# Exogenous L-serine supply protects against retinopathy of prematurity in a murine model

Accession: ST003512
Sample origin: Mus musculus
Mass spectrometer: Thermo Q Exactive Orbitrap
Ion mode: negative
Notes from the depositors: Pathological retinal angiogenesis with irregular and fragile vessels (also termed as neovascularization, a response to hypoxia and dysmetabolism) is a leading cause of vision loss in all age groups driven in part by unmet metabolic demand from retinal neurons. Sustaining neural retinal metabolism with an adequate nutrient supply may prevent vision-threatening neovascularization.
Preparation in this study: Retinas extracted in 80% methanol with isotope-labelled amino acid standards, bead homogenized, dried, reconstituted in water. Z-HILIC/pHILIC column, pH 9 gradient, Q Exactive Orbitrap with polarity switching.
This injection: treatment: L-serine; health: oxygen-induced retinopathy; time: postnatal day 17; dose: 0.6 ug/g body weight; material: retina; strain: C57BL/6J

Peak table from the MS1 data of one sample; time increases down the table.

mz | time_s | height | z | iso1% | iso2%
220.970 | 538 | 7.2e4 | - | - | -
307.066 | 538 | 6.6e4 | 1 | 12 | -
288.908 | 538 | 6.5e4 | - | - | -
252.977 | 538 | 5.9e4 | - | - | -
241.029 | 538 | 4.6e4 | - | - | -
134.999 | 538 | 4.5e4 | - | - | -
332.914 | 538 | 4.4e4 | - | - | -
302.065 | 538 | 4.0e4 | - | - | -
276.930 | 538 | 3.5e4 | - | - | -
276.977 | 538 | 3.5e4 | - | - | -
155.045 | 538 | 3.4e4 | - | - | -
300.967 | 538 | 3.0e4 | - | - | -
336.897 | 538 | 3.0e4 | - | - | -
233.923 | 538 | 2.8e4 | - | - | -
173.003 | 538 | 2.6e4 | - | - | -
257.923 | 538 | 2.6e4 | - | - | -
329.921 | 538 | 2.5e4 | - | - | -
198.953 | 538 | 2.4e4 | - | - | -
287.910 | 538 | 2.2e4 | - | - | -
108.901 | 538 | 2.2e4 | - | - | -
245.042 | 538 | 2.2e4 | - | - | -
173.055 | 538 | 2.2e4 | - | - | -
234.920 | 538 | 2.0e4 | - | - | -
280.937 | 538 | 2.0e4 | - | - | -
212.927 | 538 | 1.9e4 | - | - | -
311.911 | 538 | 1.9e4 | - | - | -
259.919 | 538 | 1.9e4 | - | - | -
244.022 | 538 | 1.8e4 | - | - | -
130.956 | 538 | 1.8e4 | - | - | -
440.990 | 538 | 1.6e4 | - | - | -
279.038 | 538 | 1.5e4 | - | - | -
188.092 | 538 | 1.4e4 | - | - | -
319.006 | 538 | 1.4e4 | - | - | -
278.974 | 538 | 1.2e4 | - | - | -
217.028 | 538 | 1.2e4 | - | - | -
256.058 | 539 | 8.8e4 | - | - | -
95.060 | 539 | 5.2e4 | - | - | -
215.031 | 539 | 4.6e4 | - | - | -
302.135 | 539 | 1.6e4 | - | - | -
251.980 | 539 | 1.1e4 | - | - | -
134.893 | 541 | 9.4e4 | - | - | -
107.043 | 541 | 9.2e4 | - | - | -
227.998 | 541 | 8.8e4 | - | - | -
208.984 | 541 | 6.8e4 | - | - | -
175.061 | 541 | 6.4e4 | - | - | -
82.953 | 541 | 4.0e4 | - | - | -
162.039 | 541 | 3.8e4 | - | - | -
136.890 | 541 | 3.2e4 | - | - | -
229.995 | 541 | 3.2e4 | - | - | -
258.055 | 541 | 2.9e4 | - | - | -
156.055 | 541 | 2.7e4 | - | - | -
204.088 | 541 | 2.4e4 | - | - | -
117.019 | 541 | 2.3e4 | - | - | -
160.061 | 541 | 1.9e4 | - | - | -
169.050 | 541 | 1.5e4 | - | - | -
159.030 | 541 | 1.4e4 | - | - | -
198.003 | 541 | 1.3e4 | - | - | -
185.045 | 541 | 1.2e4 | - | - | -
210.982 | 542 | 2.2e4 | - | - | -
112.987 | 542 | 2.2e4 | - | - | -
204.032 | 542 | 1.9e4 | - | - | -
83.013 | 542 | 1.7e4 | - | - | -
203.092 | 542 | 1.6e4 | - | - | -
84.950 | 542 | 1.5e4 | - | - | -
324.977 | 542 | 1.3e4 | - | - | -
340.042 | 543 | 2.8e4 | - | - | -
302.995 | 545 | 7.6e4 | - | - | -
211.027 | 545 | 3.3e4 | - | - | -
255.821 | 545 | 1.2e4 | - | - | -
282.168 | 546 | 7.2e4 | 1 | 10 | -
344.039 | 546 | 4.8e4 | - | - | -
151.991 | 546 | 2.4e4 | - | - | -
68.013 | 546 | 2.1e4 | - | - | -
338.041 | 546 | 1.4e4 | - | - | -
277.085 | 547 | 7.5e4 | 1 | 17 | -
848.266 | 547 | 4.4e4 | 1 | 34 | -
151.495 | 547 | 2.3e4 | - | - | -
304.065 | 549 | 1.0e5 | - | - | -
133.014 | 549 | 7.7e4 | - | - | -
185.011 | 549 | 7.3e4 | - | - | -
272.022 | 549 | 2.5e4 | - | - | -
127.896 | 550 | 7.0e4 | - | - | -
211.038 | 550 | 6.8e4 | - | - | -
587.157 | 550 | 3.7e4 | 1 | 21 | -
88.039 | 550 | 2.8e4 | - | - | -
289.103 | 550 | 2.2e4 | - | - | -
226.038 | 550 | 2.0e4 | - | - | -
131.045 | 550 | 1.4e4 | - | - | -
238.049 | 550 | 1.3e4 | - | - | -
88.488 | 550 | 1.1e4 | - | - | -
163.061 | 551 | 8.6e4 | - | - | -
281.999 | 551 | 6.9e4 | 1 | 9 | -
334.990 | 551 | 2.2e4 | - | - | -
239.002 | 552 | 5.1e4 | - | - | -
300.038 | 552 | 3.7e4 | - | - | -
418.120 | 552 | 2.1e4 | - | - | -
320.039 | 552 | 1.9e4 | - | - | -
316.979 | 552 | 1.7e4 | - | - | -
84.700 | 552 | 1.2e4 | - | - | -
75.007 | 554 | 4.4e4 | - | - | -
108.019 | 554 | 2.9e4 | - | - | -
285.535 | 554 | 1.7e4 | - | - | -
327.056 | 555 | 3.7e4 | - | - | -
308.994 | 555 | 1.3e4 | - | - | -
135.057 | 556 | 2.5e4 | - | - | -
191.055 | 558 | 9.3e4 | 1 | 8 | -
230.066 | 558 | 1.9e4 | - | - | -
144.029 | 558 | 1.4e4 | - | - | -
271.056 | 558 | 1.2e4 | - | - | -
225.794 | 559 | 2.4e4 | - | - | -
165.962 | 559 | 2.4e4 | - | - | -
258.074 | 559 | 2.0e4 | - | - | -
167.978 | 559 | 1.3e4 | - | - | -
194.904 | 560 | 2.0e4 | - | - | -
332.124 | 562 | 3.1e4 | 1 | 13 | -
194.938 | 562 | 2.2e4 | - | - | -
269.053 | 562 | 1.3e4 | - | - | -
155.945 | 563 | 1.7e4 | - | - | -
179.996 | 563 | 1.7e4 | - | - | -
166.982 | 564 | 6.3e4 | - | - | -
252.065 | 565 | 6.1e4 | - | - | -
221.799 | 565 | 4.3e4 | - | - | -
175.061 | 565 | 2.6e4 | - | - | -
94.996 | 565 | 2.1e4 | - | - | -
222.097 | 565 | 1.7e4 | - | - | -
223.797 | 567 | 4.5e4 | - | - | -
290.087 | 567 | 1.2e4 | - | - | -
163.061 | 568 | 5.9e4 | - | - | -
208.984 | 570 | 7.5e4 | 1 | 7 | 29
187.107 | 570 | 1.8e4 | - | - | -
264.108 | 570 | 1.2e4 | - | - | -
202.107 | 571 | 5.9e4 | 1 | 11 | -
149.044 | 571 | 3.7e4 | - | - | -
120.019 | 571 | 2.6e4 | - | - | -
220.118 | 571 | 1.2e4 | - | - | -
178.071 | 573 | 4.1e4 | - | - | -
158.117 | 573 | 1.7e4 | - | - | -
125.034 | 573 | 1.7e4 | - | - | -
151.011 | 574 | 2.1e4 | - | - | -
187.083 | 574 | 1.5e4 | - | - | -
106.020 | 574 | 1.3e4 | - | - | -
152.994 | 575 | 2.6e4 | - | - | -
303.031 | 575 | 1.9e4 | - | - | -
94.963 | 575 | 1.9e4 | - | - | -
171.005 | 575 | 1.6e4 | - | - | -
78.958 | 575 | 1.5e4 | - | - | -
158.044 | 577 | 9.2e4 | 1 | 5 | -
247.038 | 579 | 5.2e4 | - | - | -
174.039 | 579 | 4.1e4 | - | - | -
94.962 | 579 | 2.2e4 | - | - | -
232.923 | 580 | 2.1e4 | - | - | -
183.040 | 580 | 2.1e4 | - | - | -
265.147 | 580 | 1.5e4 | - | - | -
166.016 | 580 | 1.3e4 | - | - | -
664.116 | 582 | 6.1e4 | 1 | 28 | -
245.113 | 582 | 4.6e4 | - | - | -
173.956 | 582 | 2.9e4 | 1 | 20 | -
174.953 | 582 | 2.2e4 | - | - | -
331.554 | 582 | 1.8e4 | - | - | -
208.933 | 582 | 1.5e4 | - | - | -
194.938 | 582 | 1.5e4 | - | - | -
294.028 | 582 | 1.2e4 | - | - | -
203.009 | 583 | 1.3e4 | - | - | -
239.880 | 585 | 5.3e4 | - | - | -
290.033 | 585 | 3.0e4 | - | - | -
241.877 | 585 | 1.9e4 | - | - | -
237.882 | 586 | 1.0e5 | - | - | -
148.061 | 586 | 7.7e4 | 1 | 7 | -
154.049 | 586 | 6.1e4 | - | - | -
94.996 | 586 | 2.3e4 | - | - | -
181.013 | 586 | 1.8e4 | - | - | -
177.039 | 586 | 1.5e4 | - | - | -
344.001 | 586 | 1.2e4 | - | - | -
140.013 | 588 | 5.2e4 | - | - | -
87.044 | 588 | 2.6e4 | - | - | -
188.055 | 588 | 1.6e4 | - | - | -
302.957 | 589 | 1.1e5 | - | - | -
95.933 | 589 | 6.6e4 | - | - | -
344.895 | 589 | 6.2e4 | - | - | -
280.975 | 589 | 4.1e4 | - | - | -
281.044 | 589 | 3.6e4 | - | - | -
304.953 | 589 | 1.8e4 | - | - | -
331.070 | 589 | 1.6e4 | - | - | -
313.948 | 589 | 1.2e4 | - | - | -
140.982 | 591 | 7.4e4 | - | - | -
343.039 | 591 | 4.3e4 | - | - | -
317.113 | 591 | 4.1e4 | 1 | 20 | -
318.075 | 591 | 2.9e4 | - | - | -
176.055 | 591 | 2.3e4 | - | - | -
318.931 | 591 | 2.1e4 | - | - | -
332.010 | 591 | 1.4e4 | - | - | -
359.013 | 591 | 1.2e4 | - | - | -
224.961 | 591 | 1.2e4 | - | - | -
180.110 | 592 | 4.0e4 | - | - | -
314.000 | 592 | 1.3e4 | - | - | -
211.000 | 594 | 5.7e4 | - | - | -
139.952 | 594 | 5.3e4 | - | - | -
99.007 | 594 | 4.6e4 | - | - | -
260.022 | 594 | 2.2e4 | - | - | -
253.012 | 594 | 1.5e4 | - | - | -
